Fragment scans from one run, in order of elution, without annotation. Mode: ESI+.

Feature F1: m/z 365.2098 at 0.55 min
#	Peak m/z	norm. int. [%]
1	185.1632	100
2	185.0928	85
3	147.1126	81
4	262.1383	79
5	157.0961	76
6	129.1006	45
7	284.1228	45
8	141.1033	41
9	130.0857	36
10	256.1297	31

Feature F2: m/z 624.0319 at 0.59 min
#	Peak m/z	norm. int. [%]
1	622.0287	100
2	540.0049	11
3	477.9880	5
4	558.0146	4
5	475.9918	3
6	393.9686	3
7	455.9856	3
8	413.9750	2
9	624.0312	2

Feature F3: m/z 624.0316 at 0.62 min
#	Peak m/z	norm. int. [%]
1	622.0289	100
2	540.0049	13
3	477.9876	5
4	558.0151	4
5	393.9683	3
6	475.9916	3
7	455.9850	2
8	624.0305	2
9	415.9709	2

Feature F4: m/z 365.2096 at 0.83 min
#	Peak m/z	norm. int. [%]
1	157.0962	100
2	185.1644	82
3	262.1384	81
4	141.1012	80
5	147.1121	67
6	284.1230	65
7	130.0855	58
8	333.1759	51
9	185.0910	47
10	129.1014	42

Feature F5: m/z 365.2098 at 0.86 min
#	Peak m/z	norm. int. [%]
1	262.1376	100
2	157.0960	85
3	185.1644	65
4	284.1219	63
5	129.1016	50
6	147.1118	49
7	185.0908	45
8	169.0959	42
9	141.1009	37
10	130.0864	37

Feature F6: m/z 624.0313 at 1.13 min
#	Peak m/z	norm. int. [%]
1	622.0290	100
2	540.0048	11
3	477.9871	5
4	558.0145	4
5	475.9915	3
6	393.9692	3
7	455.9855	2
8	541.0069	2

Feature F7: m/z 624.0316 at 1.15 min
#	Peak m/z	norm. int. [%]
1	622.0290	100
2	540.0050	12
3	477.9886	5
4	558.0151	4
5	393.9693	3
6	475.9914	3
7	455.9857	3
8	415.9720	2
9	624.0312	2

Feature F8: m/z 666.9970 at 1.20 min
#	Peak m/z	norm. int. [%]
1	622.0242	100
2	540.0006	19
3	623.0309	18
4	624.0287	8
5	622.0999	7
6	540.0908	4
7	413.9773	4
8	393.9622	4
9	455.9937	4
10	587.4857	3

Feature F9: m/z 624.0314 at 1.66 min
#	Peak m/z	norm. int. [%]
1	622.0286	100
2	540.0040	12
3	477.9872	5
4	558.0146	4
5	393.9690	3
6	475.9909	3
7	455.9857	2
8	624.0327	2

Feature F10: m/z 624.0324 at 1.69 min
#	Peak m/z	norm. int. [%]
1	622.0288	100
2	540.0043	13
3	477.9875	5
4	558.0142	4
5	475.9924	3
6	455.9865	3
7	393.9688	3

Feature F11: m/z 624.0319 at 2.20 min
#	Peak m/z	norm. int. [%]
1	622.0286	100
2	540.0039	12
3	477.9875	5
4	558.0146	4
5	393.9687	3
6	475.9920	2
7	455.9857	2

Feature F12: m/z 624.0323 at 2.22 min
#	Peak m/z	norm. int. [%]
1	622.0288	100
2	540.0039	12
3	477.9874	5
4	558.0144	5
5	393.9688	3
6	475.9916	3
7	455.9851	3
8	624.0311	2
9	415.9706	2

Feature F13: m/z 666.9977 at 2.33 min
#	Peak m/z	norm. int. [%]
1	622.0253	100
2	623.0324	22
3	540.0031	13
4	624.0283	10
5	393.9751	6
6	582.0109	6
7	235.1059	5
8	415.9714	4
9	386.0862	4
10	411.9998	4

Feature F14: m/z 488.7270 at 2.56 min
#	Peak m/z	norm. int. [%]
1	120.0802	100
2	177.1029	32
3	276.1339	31
4	255.1453	31
5	175.1171	22
6	272.1712	21
7	458.2358	18
8	141.0992	16
9	129.0665	15
10	121.0844	15

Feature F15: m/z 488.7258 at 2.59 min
#	Peak m/z	norm. int. [%]
1	120.0798	100
2	343.2109	39
3	458.2299	25
4	129.1040	22
5	255.1443	20
6	173.1296	18
7	110.0718	16
8	136.0670	15
9	157.1113	15
10	140.0793	14

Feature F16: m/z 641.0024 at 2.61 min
#	Peak m/z	norm. int. [%]
1	602.0211	100
2	251.0995	33
3	110.0759	26
4	455.9858	20
5	542.0050	17
6	603.0137	16
7	520.7225	16
8	539.9958	15
9	112.0508	14
10	261.1896	14

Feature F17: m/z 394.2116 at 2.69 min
#	Peak m/z	norm. int. [%]
1	129.1009	100
2	156.0759	86
3	110.0705	60
4	186.0859	39
5	209.1022	36
6	136.0707	33
7	329.1789	32
8	157.0992	30
9	311.1935	25
10	156.1033	21

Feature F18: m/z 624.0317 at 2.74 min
#	Peak m/z	norm. int. [%]
1	622.0288	100
2	540.0052	10
3	477.9882	5
4	558.0135	3
5	393.9694	3
6	455.9854	2
7	475.9919	2
8	624.0317	2

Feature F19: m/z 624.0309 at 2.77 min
#	Peak m/z	norm. int. [%]
1	622.0286	100
2	540.0046	11
3	477.9873	5
4	558.0144	4
5	393.9693	3
6	475.9914	3
7	455.9858	2
8	624.0306	2

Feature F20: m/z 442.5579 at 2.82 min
#	Peak m/z	norm. int. [%]
1	110.0701	100
2	152.0570	25
3	195.0836	22
4	355.1630	18
5	197.1011	18
6	257.1409	17
7	129.1019	17
8	167.0901	17
9	212.1196	17
10	284.1449	17

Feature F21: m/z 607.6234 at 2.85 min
#	Peak m/z	norm. int. [%]
1	129.1012	100
2	240.1331	78
3	217.0792	63
4	362.2005	49
5	312.1548	48
6	189.0861	42
7	216.0947	38
8	239.1494	37
9	199.0694	37
10	173.1271	36

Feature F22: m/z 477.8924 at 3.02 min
#	Peak m/z	norm. int. [%]
1	136.0751	100
2	110.0700	72
3	287.1359	47
4	102.0536	47
5	304.1577	38
6	266.1244	31
7	197.0907	31
8	269.1240	31
9	181.1039	28
10	175.1183	27

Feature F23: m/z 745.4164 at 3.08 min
#	Peak m/z	norm. int. [%]
1	745.4189	100
2	617.3521	23
3	705.9886	17
4	253.1625	16
5	369.6826	14
6	156.0735	14
7	481.2752	12
8	243.1364	12
9	225.1240	11
10	112.0889	11

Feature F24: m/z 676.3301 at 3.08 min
#	Peak m/z	norm. int. [%]
1	110.0706	100
2	127.0859	45
3	231.0924	40
4	129.0999	32
5	545.2578	31
6	203.0996	30
7	275.1187	29
8	201.1277	28
9	165.0654	25
10	274.1023	24

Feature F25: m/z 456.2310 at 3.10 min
#	Peak m/z	norm. int. [%]
1	156.0756	100
2	159.0754	81
3	227.1136	53
4	287.1314	40
5	216.0971	35
6	187.0692	23
7	158.0910	22
8	110.0713	20
9	186.0853	17
10	141.0672	16

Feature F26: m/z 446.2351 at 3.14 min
#	Peak m/z	norm. int. [%]
1	262.1391	100
2	157.0964	73
3	129.1035	69
4	114.0895	66
5	430.2266	64
6	284.1249	58
7	333.1757	56
8	147.1132	49
9	185.0929	39
10	130.0853	37

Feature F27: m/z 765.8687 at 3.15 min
#	Peak m/z	norm. int. [%]
1	110.0710	100
2	765.8674	92
3	365.1902	75
4	337.1966	58
5	209.1023	54
6	408.2338	54
7	652.2997	51
8	436.2257	47
9	651.8026	40
10	157.0966	37

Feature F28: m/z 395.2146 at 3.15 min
#	Peak m/z	norm. int. [%]
1	188.0682	100
2	129.1014	66
3	216.0970	53
4	311.1693	46
5	327.1585	44
6	159.0933	43
7	146.0602	37
8	116.0737	34
9	298.1410	34
10	120.0822	33

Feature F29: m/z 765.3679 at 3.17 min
#	Peak m/z	norm. int. [%]
1	765.3672	100
2	110.0710	93
3	337.1971	67
4	365.1902	62
5	436.2293	57
6	651.7983	51
7	175.1180	46
8	209.1024	39
9	181.1075	31
10	408.2336	23

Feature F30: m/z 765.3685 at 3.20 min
#	Peak m/z	norm. int. [%]
1	110.0714	100
2	765.3720	81
3	337.1957	58
4	365.1920	40
5	488.2780	33
6	436.2281	31
7	408.2334	26
8	209.1028	25
9	175.1178	23
10	652.3036	23

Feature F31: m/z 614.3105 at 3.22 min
#	Peak m/z	norm. int. [%]
1	131.1174	100
2	242.1483	86
3	556.3408	81
4	339.2021	75
5	225.1230	55
6	155.0793	54
7	129.0997	47
8	173.0939	46
9	208.0971	44
10	213.0847	44

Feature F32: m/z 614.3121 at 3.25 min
#	Peak m/z	norm. int. [%]
1	242.1486	100
2	131.1182	93
3	556.3418	74
4	346.2053	56
5	329.1815	52
6	225.1224	47
7	557.3423	42
8	129.1020	42
9	200.1015	40
10	214.1540	40

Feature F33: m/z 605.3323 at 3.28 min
#	Peak m/z	norm. int. [%]
1	129.1021	100
2	156.0761	73
3	227.1128	49
4	183.1500	47
5	110.0696	29
6	605.3306	29
7	201.1204	25
8	228.1704	21
9	130.1040	21
10	258.1072	20

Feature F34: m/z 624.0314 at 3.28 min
#	Peak m/z	norm. int. [%]
1	622.0289	100
2	540.0042	11
3	477.9866	5
4	558.0145	4
5	475.9923	2
6	393.9694	2
7	455.9858	2
8	415.9705	2
9	413.9744	2

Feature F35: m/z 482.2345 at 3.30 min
#	Peak m/z	norm. int. [%]
1	159.0908	100
2	136.0749	70
3	110.0718	35
4	129.1022	22
5	132.0792	20
6	147.0757	17
7	160.0937	16
8	209.1017	15
9	170.0581	14
10	186.1234	13

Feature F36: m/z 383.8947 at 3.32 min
#	Peak m/z	norm. int. [%]
1	110.0697	100
2	129.1006	50
3	171.1488	38
4	244.1623	31
5	284.1696	30
6	257.1186	24
7	284.2014	23
8	156.0783	22
9	235.0317	22
10	158.0887	21

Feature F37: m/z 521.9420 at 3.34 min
#	Peak m/z	norm. int. [%]
1	136.0751	100
2	129.1022	87
3	258.1452	63
4	257.1622	44
5	315.1636	35
6	299.1653	35
7	239.1497	35
8	271.1401	33
9	195.1131	30
10	120.0800	30

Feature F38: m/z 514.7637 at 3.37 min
#	Peak m/z	norm. int. [%]
1	136.0758	100
2	110.0711	86
3	120.0789	70
4	129.1018	69
5	209.1023	55
6	266.1216	38
7	147.1109	33
8	169.1324	32
9	159.0875	32
10	130.0863	31

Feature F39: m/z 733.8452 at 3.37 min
#	Peak m/z	norm. int. [%]
1	316.1119	100
2	387.1487	75
3	227.0652	48
4	288.1198	31
5	317.1159	28
6	245.0756	24
7	388.1494	23
8	349.2073	21
9	217.0795	18
10	298.1012	16

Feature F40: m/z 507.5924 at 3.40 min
#	Peak m/z	norm. int. [%]
1	173.0911	100
2	175.1183	29
3	201.0861	27
4	187.0731	24
5	159.0774	24
6	129.1018	23
7	102.0550	23
8	144.0642	22
9	155.0804	18
10	259.1373	15

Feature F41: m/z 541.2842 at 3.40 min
#	Peak m/z	norm. int. [%]
1	143.1171	100
2	156.0754	100
3	286.1393	91
4	216.0977	83
5	258.1090	76
6	227.1132	68
7	110.0704	66
8	187.0724	47
9	171.1120	45
10	120.0788	44

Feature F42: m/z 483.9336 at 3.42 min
#	Peak m/z	norm. int. [%]
1	171.1479	100
2	110.0710	80
3	129.1020	75
4	156.0760	64
5	266.1591	54
6	228.1332	48
7	199.1438	42
8	257.1225	36
9	186.0869	34
10	209.1020	31

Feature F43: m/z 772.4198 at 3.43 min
#	Peak m/z	norm. int. [%]
1	772.4241	100
2	430.2255	84
3	431.2246	51
4	255.1699	40
5	517.2557	40
6	155.0799	36
7	371.1624	31
8	256.1722	29
9	262.1393	29
10	729.4196	28

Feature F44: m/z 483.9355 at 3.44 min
#	Peak m/z	norm. int. [%]
1	156.0756	100
2	171.1484	94
3	110.0707	92
4	129.1015	66
5	266.1604	51
6	228.1335	49
7	186.0872	38
8	319.1371	35
9	209.1021	35
10	199.1435	35

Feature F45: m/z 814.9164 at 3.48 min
#	Peak m/z	norm. int. [%]
1	226.1536	100
2	456.2099	81
3	814.9202	74
4	471.3274	71
5	286.1386	59
6	284.1234	53
7	355.1570	45
8	171.0745	39
9	284.1603	35
10	229.0820	33

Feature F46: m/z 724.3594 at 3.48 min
#	Peak m/z	norm. int. [%]
1	283.1755	100
2	129.1008	83
3	724.3577	70
4	414.2693	48
5	260.1961	42
6	186.1249	33
7	120.0797	31
8	721.4217	26
9	616.3757	24
10	110.0696	21

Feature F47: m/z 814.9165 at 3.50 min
#	Peak m/z	norm. int. [%]
1	814.9160	100
2	286.1384	96
3	226.1538	76
4	355.1601	74
5	471.3234	70
6	129.1009	45
7	173.0537	44
8	147.1126	42
9	578.3123	40
10	773.4291	40

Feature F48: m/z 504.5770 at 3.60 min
#	Peak m/z	norm. int. [%]
1	129.1001	100
2	136.0732	33
3	245.0712	32
4	114.0527	31
5	219.0759	28
6	102.0526	25
7	171.0725	23
8	310.1727	21
9	230.1450	19
10	424.2096	19

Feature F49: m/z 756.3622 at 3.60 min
#	Peak m/z	norm. int. [%]
1	129.1003	100
2	358.1130	45
3	156.0088	33
4	185.0933	32
5	244.1657	30
6	136.0706	28
7	157.0941	27
8	147.1107	26
9	227.0626	26
10	213.0827	25

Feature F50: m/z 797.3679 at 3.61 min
#	Peak m/z	norm. int. [%]
1	129.0997	100
2	242.1452	98
3	131.1145	76
4	225.1182	73
5	213.0817	45
6	226.1162	37
7	102.0542	35
8	156.0100	35
9	313.1798	34
10	110.0684	27

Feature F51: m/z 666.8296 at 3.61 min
#	Peak m/z	norm. int. [%]
1	129.0998	100
2	227.0625	98
3	316.1080	89
4	245.0712	41
5	258.1035	40
6	143.1150	39
7	189.0839	37
8	288.1142	32
9	217.0777	30
10	187.0683	30

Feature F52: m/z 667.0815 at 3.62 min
#	Peak m/z	norm. int. [%]
1	129.1000	100
2	227.0625	68
3	316.1093	57
4	187.0676	31
5	245.0720	31
6	189.0838	29
7	240.1303	24
8	143.1152	22
9	159.0728	20
10	199.0672	20

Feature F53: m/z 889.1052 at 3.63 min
#	Peak m/z	norm. int. [%]
1	316.1076	100
2	387.1438	86
3	227.0621	49
4	288.1154	29
5	245.0726	27
6	317.1103	23
7	129.0997	23
8	286.0995	16
9	388.1471	14
10	486.2096	13

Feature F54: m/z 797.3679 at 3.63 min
#	Peak m/z	norm. int. [%]
1	242.1456	100
2	131.1149	52
3	129.0996	42
4	339.1968	29
5	243.1465	20
6	214.1526	20
7	225.1199	20
8	155.0782	19
9	303.1704	19
10	183.1462	18

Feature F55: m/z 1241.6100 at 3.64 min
#	Peak m/z	norm. int. [%]
1	129.0988	100
2	1241.6196	46
3	373.1697	20
4	244.1227	19
5	226.1139	18
6	415.1568	16
7	1210.3153	16
8	470.2260	16
9	500.2376	16
10	355.1535	14

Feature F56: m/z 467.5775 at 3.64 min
#	Peak m/z	norm. int. [%]
1	129.0988	100
2	315.1592	84
3	298.1347	62
4	226.1156	54
5	226.1521	51
6	120.0792	43
7	185.1097	39
8	240.1310	39
9	200.0972	34
10	306.1425	34

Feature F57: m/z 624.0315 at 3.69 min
#	Peak m/z	norm. int. [%]
1	622.0284	100
2	540.0046	12
3	477.9876	5
4	558.0146	4
5	475.9907	3
6	393.9689	3
7	455.9866	2
8	413.9743	2
9	415.9709	2

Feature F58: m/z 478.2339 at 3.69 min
#	Peak m/z	norm. int. [%]
1	129.1019	100
2	213.0841	37
3	226.1169	33
4	120.0790	28
5	244.1275	24
6	240.1327	23
7	185.0895	19
8	198.1205	18
9	159.1104	18
10	102.0556	18

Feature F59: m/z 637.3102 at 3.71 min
#	Peak m/z	norm. int. [%]
1	129.1022	100
2	110.0726	57
3	240.1334	51
4	213.0854	50
5	244.1261	47
6	156.0753	39
7	415.1650	34
8	602.0215	34
9	199.0687	32
10	226.1183	29

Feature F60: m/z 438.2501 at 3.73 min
#	Peak m/z	norm. int. [%]
1	110.0712	100
2	171.1484	95
3	129.1021	62
4	186.0867	59
5	228.1330	58
6	266.1603	52
7	209.1017	44
8	257.1245	37
9	310.1748	30
10	171.1120	30

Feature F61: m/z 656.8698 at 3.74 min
#	Peak m/z	norm. int. [%]
1	171.1488	100
2	199.1427	87
3	266.1602	48
4	228.1318	37
5	172.1500	30
6	447.2308	24
7	209.1014	23
8	129.1021	23
9	518.2684	23
10	656.8670	21

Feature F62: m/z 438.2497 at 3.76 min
#	Peak m/z	norm. int. [%]
1	110.0710	100
2	171.1480	98
3	129.1019	92
4	228.1332	62
5	186.0870	54
6	209.1023	49
7	266.1607	46
8	310.1741	38
9	257.1229	34
10	171.1117	33

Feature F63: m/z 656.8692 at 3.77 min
#	Peak m/z	norm. int. [%]
1	171.1494	100
2	199.1425	98
3	266.1615	48
4	129.1021	48
5	228.1348	33
6	447.2320	31
7	414.2216	30
8	310.1693	30
9	257.1226	29
10	186.0858	29

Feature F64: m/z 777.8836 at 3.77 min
#	Peak m/z	norm. int. [%]
1	316.1112	100
2	227.0663	97
3	387.1483	69
4	245.0741	64
5	133.0619	58
6	288.1151	53
7	189.0849	40
8	129.1016	39
9	187.0710	34
10	317.1118	32

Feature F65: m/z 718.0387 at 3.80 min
#	Peak m/z	norm. int. [%]
1	129.1012	100
2	226.1175	59
3	244.1265	40
4	213.0872	38
5	240.1335	38
6	252.1333	37
7	216.1298	37
8	246.1130	36
9	209.0896	34
10	316.1104	34

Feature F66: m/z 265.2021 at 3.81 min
#	Peak m/z	norm. int. [%]
1	198.1548	100
2	235.1746	92
3	206.1688	30
4	244.1755	28
5	214.1687	24
6	215.1771	22
7	207.1631	21
8	105.0692	21
9	136.0645	19
10	163.1125	19

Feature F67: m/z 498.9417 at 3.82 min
#	Peak m/z	norm. int. [%]
1	237.1330	100
2	166.0594	58
3	110.0709	51
4	129.1012	34
5	251.1484	31
6	350.2151	30
7	220.1083	27
8	132.1019	26
9	451.2621	22
10	352.1948	21

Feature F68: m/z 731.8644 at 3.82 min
#	Peak m/z	norm. int. [%]
1	242.1488	100
2	131.1175	54
3	129.1019	51
4	211.1431	48
5	102.0521	41
6	169.0928	40
7	342.1279	39
8	115.0844	38
9	339.1963	35
10	282.1759	32

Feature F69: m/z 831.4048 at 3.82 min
#	Peak m/z	norm. int. [%]
1	316.1141	100
2	242.1489	93
3	387.1487	92
4	831.4028	40
5	227.0644	37
6	129.1025	37
7	288.1166	36
8	410.2416	36
9	581.2880	35
10	245.0763	33

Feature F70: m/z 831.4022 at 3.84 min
#	Peak m/z	norm. int. [%]
1	242.1493	100
2	129.1022	38
3	245.0744	38
4	243.1513	31
5	131.1180	31
6	316.1133	28
7	313.1863	27
8	387.1492	27
9	339.2006	26
10	227.0636	23

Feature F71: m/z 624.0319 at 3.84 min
#	Peak m/z	norm. int. [%]
1	622.0287	100
2	540.0043	12
3	477.9884	5
4	558.0153	4
5	475.9915	3
6	393.9692	3
7	624.0319	3
8	455.9850	2

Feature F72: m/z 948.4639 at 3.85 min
#	Peak m/z	norm. int. [%]
1	316.1117	100
2	387.1479	63
3	288.1186	32
4	245.0725	22
5	227.0668	22
6	301.1479	21
7	317.1148	20
8	486.2148	17
9	129.1022	14
10	258.1102	14

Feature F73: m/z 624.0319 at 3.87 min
#	Peak m/z	norm. int. [%]
1	622.0288	100
2	540.0048	12
3	477.9872	4
4	558.0153	4
5	455.9853	3
6	393.9699	3
7	475.9923	3
8	624.0311	2

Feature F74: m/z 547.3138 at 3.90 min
#	Peak m/z	norm. int. [%]
1	129.1013	100
2	226.1163	51
3	201.1236	39
4	329.1429	38
5	175.1165	36
6	183.1093	32
7	136.0762	30
8	215.1387	29
9	361.2150	28
10	213.0841	27

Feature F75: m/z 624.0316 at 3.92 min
#	Peak m/z	norm. int. [%]
1	622.0292	100
2	540.0044	12
3	477.9878	4
4	558.0151	4
5	393.9687	3
6	475.9926	3
7	415.9696	2
8	455.9867	2
9	413.9765	2

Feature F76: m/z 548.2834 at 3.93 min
#	Peak m/z	norm. int. [%]
1	129.1013	100
2	315.2006	73
3	177.1013	41
4	187.1054	30
5	120.0806	28
6	226.1558	24
7	218.1471	21
8	428.2847	19
9	286.1443	17
10	110.0692	16

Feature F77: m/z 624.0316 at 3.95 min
#	Peak m/z	norm. int. [%]
1	622.0287	100
2	540.0039	11
3	477.9881	4
4	558.0143	4
5	393.9697	3
6	475.9927	2
7	455.9862	2
8	331.9526	2

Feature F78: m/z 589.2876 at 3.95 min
#	Peak m/z	norm. int. [%]
1	129.1014	100
2	201.1208	74
3	213.0865	58
4	209.0894	43
5	244.1298	41
6	186.0910	31
7	155.0827	30
8	226.1159	29
9	185.0951	29
10	256.1288	29

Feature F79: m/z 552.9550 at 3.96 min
#	Peak m/z	norm. int. [%]
1	315.2000	100
2	129.1008	92
3	120.0802	58
4	226.1535	43
5	187.1063	33
6	201.1266	30
7	141.1043	29
8	227.1064	22
9	143.1179	22
10	329.1463	21

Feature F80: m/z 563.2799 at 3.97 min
#	Peak m/z	norm. int. [%]
1	159.0759	100
2	187.0710	81
3	110.0710	75
4	370.1705	68
5	209.1020	49
6	287.1338	49
7	308.1703	42
8	441.2074	40
9	216.0968	38
10	186.0854	30

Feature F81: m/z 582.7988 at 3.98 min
#	Peak m/z	norm. int. [%]
1	129.1007	100
2	258.1454	48
3	110.0695	41
4	185.0914	41
5	201.1191	40
6	558.0117	38
7	156.0743	38
8	130.0856	36
9	243.1327	35
10	226.1182	34

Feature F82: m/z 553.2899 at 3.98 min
#	Peak m/z	norm. int. [%]
1	129.1018	100
2	155.0827	34
3	229.1194	32
4	141.1002	28
5	226.1536	23
6	120.0774	20
7	173.1271	20
8	253.0903	18
9	185.0922	18
10	301.1094	17

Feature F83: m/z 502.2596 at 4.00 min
#	Peak m/z	norm. int. [%]
1	129.1021	100
2	244.1267	43
3	120.0792	38
4	110.0717	29
5	213.0856	28
6	260.1923	27
7	131.0818	22
8	136.0749	22
9	186.1242	21
10	226.1201	19

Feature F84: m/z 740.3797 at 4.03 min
#	Peak m/z	norm. int. [%]
1	136.0748	100
2	185.0909	72
3	201.1224	53
4	256.1276	44
5	229.1150	40
6	120.0791	39
7	398.1982	38
8	159.0719	38
9	155.0824	34
10	187.1412	34

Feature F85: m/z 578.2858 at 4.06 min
#	Peak m/z	norm. int. [%]
1	136.0747	100
2	120.0800	54
3	110.0717	47
4	129.1013	27
5	235.1142	25
6	398.1788	21
7	130.0851	20
8	201.1254	19
9	283.1430	19
10	226.1557	18

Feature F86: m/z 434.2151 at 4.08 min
#	Peak m/z	norm. int. [%]
1	110.0707	100
2	136.0752	70
3	120.0800	55
4	197.1036	18
5	91.0511	15
6	255.1446	15
7	119.0488	15
8	129.1039	15
9	209.1339	13
10	235.1164	13

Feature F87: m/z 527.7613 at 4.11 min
#	Peak m/z	norm. int. [%]
1	129.1021	100
2	110.0712	79
3	351.2032	57
4	155.0804	53
5	209.0991	52
6	169.1329	39
7	175.0711	39
8	203.0669	35
9	217.1285	31
10	142.0838	28

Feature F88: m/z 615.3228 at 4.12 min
#	Peak m/z	norm. int. [%]
1	237.1227	100
2	110.0706	36
3	235.1170	29
4	136.0748	27
5	265.1167	23
6	120.0801	22
7	238.1263	21
8	207.1235	13
9	192.1001	13
10	589.3292	11

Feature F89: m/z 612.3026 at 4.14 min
#	Peak m/z	norm. int. [%]
1	237.1228	100
2	110.0710	27
3	235.1180	24
4	265.1173	20
5	120.0803	18
6	136.0752	17
7	166.0607	13
8	238.1262	12
9	192.1005	8
10	207.1231	8

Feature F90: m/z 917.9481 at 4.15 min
#	Peak m/z	norm. int. [%]
1	917.9480	100
2	237.1226	99
3	265.1175	96
4	712.3597	67
5	235.1190	63
6	711.8574	51
7	207.1225	28
8	166.0599	26
9	110.0720	25
10	266.1203	24

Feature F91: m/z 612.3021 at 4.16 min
#	Peak m/z	norm. int. [%]
1	237.1227	100
2	110.0713	35
3	235.1178	33
4	265.1166	26
5	136.0749	20
6	166.0600	17
7	120.0795	16
8	238.1258	14
9	192.1005	10
10	147.1123	9

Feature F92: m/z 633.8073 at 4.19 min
#	Peak m/z	norm. int. [%]
1	120.0797	100
2	175.1179	34
3	159.0915	32
4	517.3076	31
5	389.2153	29
6	129.1018	26
7	290.1441	25
8	263.1034	24
9	235.1077	24
10	633.8054	24

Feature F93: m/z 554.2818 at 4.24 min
#	Peak m/z	norm. int. [%]
1	110.0715	100
2	175.0711	76
3	157.0600	68
4	129.1022	64
5	203.0632	53
6	130.0484	51
7	209.1007	47
8	201.1208	40
9	143.1205	36
10	260.0896	35

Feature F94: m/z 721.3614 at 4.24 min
#	Peak m/z	norm. int. [%]
1	201.1208	100
2	247.0747	65
3	416.2113	53
4	171.0750	46
5	129.1014	43
6	219.0802	41
7	688.3597	34
8	343.1998	32
9	300.1453	32
10	172.0779	31

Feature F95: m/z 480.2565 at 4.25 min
#	Peak m/z	norm. int. [%]
1	129.1018	100
2	201.1199	40
3	167.0825	35
4	120.0789	32
5	102.0530	26
6	213.0903	24
7	159.0892	22
8	155.0807	22
9	294.1779	21
10	316.1742	21

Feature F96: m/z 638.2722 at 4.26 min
#	Peak m/z	norm. int. [%]
1	185.1285	100
2	231.0618	98
3	185.1658	80
4	213.1594	67
5	344.1430	65
6	256.1627	56
7	415.1837	56
8	129.1020	45
9	203.0648	42
10	185.0498	40

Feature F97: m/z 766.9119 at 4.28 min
#	Peak m/z	norm. int. [%]
1	173.1277	100
2	201.1228	49
3	272.1616	40
4	183.1486	29
5	173.0920	29
6	129.1011	25
7	184.1532	22
8	243.1041	21
9	101.0689	20
10	325.1871	20

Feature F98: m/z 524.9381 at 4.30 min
#	Peak m/z	norm. int. [%]
1	110.0709	100
2	120.0797	71
3	201.1239	57
4	102.0542	44
5	129.1004	39
6	110.0870	37
7	213.0907	37
8	286.1343	36
9	209.1009	36
10	181.1086	33

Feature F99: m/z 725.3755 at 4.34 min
#	Peak m/z	norm. int. [%]
1	200.1386	100
2	183.1478	91
3	325.1853	67
4	228.1315	64
5	211.1427	54
6	136.0744	52
7	195.1113	51
8	129.1011	48
9	126.0533	45
10	546.9432	42

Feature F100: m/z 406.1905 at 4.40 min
#	Peak m/z	norm. int. [%]
1	136.0757	100
2	237.1214	80
3	110.0716	70
4	303.1440	69
5	235.1194	63
6	120.0818	55
7	166.0616	53
8	174.0899	48
9	400.1953	41
10	192.0991	39

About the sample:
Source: Homo sapiens
MS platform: maXis
Study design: Human gastrointestinal mucosal biopsies and stool were profiled by untargeted LC-MS metabolomics. Aqueous and organic extraction fractions were measured separately.
Method: aqueous extract, maXis
Material: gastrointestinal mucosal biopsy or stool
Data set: Human dataset
Keywords: Human, Gastrointestinal tract
